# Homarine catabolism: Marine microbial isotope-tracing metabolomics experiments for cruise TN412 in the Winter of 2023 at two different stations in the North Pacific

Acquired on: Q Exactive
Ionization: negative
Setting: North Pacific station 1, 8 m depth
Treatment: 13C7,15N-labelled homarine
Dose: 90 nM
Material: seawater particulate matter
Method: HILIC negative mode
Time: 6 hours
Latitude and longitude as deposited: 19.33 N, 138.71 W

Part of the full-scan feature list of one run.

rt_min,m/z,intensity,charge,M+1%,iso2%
24.76,206.949,5.1e6,-,-,-
24.76,696.775,2.3e6,-,-,-
24.76,295.907,1.8e6,-,-,-
24.76,652.789,1.5e6,-,-,-
24.76,749.761,1.3e6,-,-,-
24.76,205.965,9.0e5,-,-,-
24.76,311.930,8.7e5,-,-,-
24.78,367.882,3.5e7,1,6,-
24.78,506.832,1.6e7,1,7,-
24.78,824.726,1.3e7,1,11,5
24.78,665.779,9.7e6,-,-,-
24.78,546.825,8.9e6,-,-,-
24.78,140.977,5.2e6,-,-,-
24.78,791.740,3.4e6,-,-,-
24.78,484.851,3.3e6,-,-,-
24.78,767.414,1.7e6,-,-,-
24.78,378.886,1.2e6,-,-,-
24.78,860.047,7.9e5,-,-,-
24.78,772.245,7.8e5,-,-,-
24.78,855.725,7.3e5,-,-,-
24.78,454.352,7.0e5,-,-,-
24.79,100.984,2.3e7,-,-,-
24.79,440.861,2.2e7,1,6,3
24.79,144.975,1.5e7,-,-,-
24.79,314.900,4.3e6,-,-,-
24.79,348.388,3.3e6,-,-,-
24.79,590.815,1.8e6,-,-,-
24.79,229.935,1.7e6,-,-,-
24.79,295.405,1.4e6,-,-,-
24.79,838.057,1.2e6,-,-,-
24.79,256.927,1.1e6,-,-,-
24.79,674.799,1.1e6,-,-,-
24.79,362.891,8.0e5,-,-,-
24.79,296.919,7.8e5,-,-,-
24.79,747.789,7.3e5,-,-,-
24.79,431.868,7.0e5,-,-,-
24.79,710.118,6.9e5,-,-,-
24.79,724.772,6.9e5,-,-,-
24.81,643.797,1.4e6,-,-,-
24.81,719.764,1.3e6,-,-,-
24.81,537.833,9.0e5,-,-,-
24.81,568.834,7.5e5,-,-,-
24.82,162.959,6.2e7,-,-,-
24.82,294.904,4.6e7,-,-,-
24.82,96.987,3.4e6,-,-,-
24.82,272.922,3.0e6,-,-,-
24.82,515.831,1.6e6,-,-,-
24.82,621.818,1.2e6,-,-,-
24.82,663.806,7.9e5,-,-,-
24.84,166.957,9.4e6,-,-,-
24.84,65.997,8.5e5,-,-,-
24.84,614.801,7.0e5,-,-,-
24.85,188.939,2.5e7,-,-,-
24.85,122.966,2.3e7,-,-,-
24.85,495.836,1.5e6,1,17,-
24.87,303.902,1.3e6,-,-,-
24.89,96.987,2.8e6,-,-,-
24.90,442.851,8.6e5,-,-,-
24.91,336.889,1.5e6,2,21,-
24.93,356.885,1.3e6,-,-,-
24.93,418.866,7.1e5,-,-,-
24.93,352.894,6.9e5,-,-,-
24.95,61.995,5.6e6,-,-,-
24.95,106.040,2.8e6,-,-,-
24.95,180.957,1.5e6,-,-,-
24.95,246.930,1.4e6,-,-,-
24.95,74.993,9.3e5,-,-,-
24.95,140.965,8.8e5,-,-,-
24.95,312.902,7.5e5,-,-,-
